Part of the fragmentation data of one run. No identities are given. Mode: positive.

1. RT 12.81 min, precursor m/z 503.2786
Dominant, above 30% of base peak: 503.284. Intermediate, 5-30%: 67.918, 162.996, 204.836, 230.150, 253.948, 301.131, 302.104, 399.237, 457.272, 465.325, 484.463, 501.341, 501.410.

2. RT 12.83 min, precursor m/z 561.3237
Dominant, above 30% of base peak: 559.376, 559.516, 561.318. Intermediate, 5-30%: 135.003, 199.096, 226.953, 259.125, 289.144, 310.305, 358.200, 431.239, 470.278, 515.319, 558.442.

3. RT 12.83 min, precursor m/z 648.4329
Dominant, above 30% of base peak: 132.098, 189.983, 229.141, 230.141, 336.317, 342.219, 364.226, 445.305, 565.005, 645.293, 646.428, 646.502, 646.539, 648.436.

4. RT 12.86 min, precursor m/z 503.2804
Dominant, above 30% of base peak: 399.233, 457.277, 503.280. Intermediate, 5-30%: 236.200, 241.151, 305.209, 353.221, 371.151, 433.459, 444.941, 455.723, 458.283, 501.290, 501.378.

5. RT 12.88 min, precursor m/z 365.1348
Dominant, above 30% of base peak: 111.047, 148.091, 156.137, 287.157, 305.153, 322.996, 324.355, 327.707, 331.855, 338.150, 344.378, 363.252.

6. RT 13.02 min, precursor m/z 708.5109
Dominant, above 30% of base peak: 551.328, 552.332, 607.388, 663.453. Intermediate, 5-30%: 495.266, 496.262, 553.330, 608.394, 609.397, 664.455, 665.458, 708.512. Minor, below 5%: 473.164, 706.475.

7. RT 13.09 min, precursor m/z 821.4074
Dominant, above 30% of base peak: 685.432, 686.432. Intermediate, 5-30%: 156.134, 159.090, 273.179, 336.139, 488.321, 496.269, 685.531, 687.435, 687.517, 688.455, 763.493. Minor, below 5%: 158.150.

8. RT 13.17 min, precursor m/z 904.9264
Dominant, above 30% of base peak: 227.001, 241.230, 244.221, 246.205, 607.522, 608.529, 663.599. Intermediate, 5-30%: 243.994, 244.168, 247.218, 431.008, 664.601, 686.596, 904.923.

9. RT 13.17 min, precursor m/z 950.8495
Dominant, above 30% of base peak: 286.241, 288.258. Intermediate, 5-30%: 216.970, 287.245, 289.260, 686.581. Minor, below 5%: 97.883, 176.101, 218.965, 288.319, 289.320, 295.000, 538.825, 685.573.

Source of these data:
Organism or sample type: Pseudomonas aeruginosa
Instrument: maXis
Preparation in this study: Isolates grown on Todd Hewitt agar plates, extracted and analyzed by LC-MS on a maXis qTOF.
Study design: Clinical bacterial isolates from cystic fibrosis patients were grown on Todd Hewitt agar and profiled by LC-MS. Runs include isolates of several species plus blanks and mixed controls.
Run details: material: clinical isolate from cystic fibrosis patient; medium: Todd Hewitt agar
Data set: CF Strains Todd Hewitt Agar
Repository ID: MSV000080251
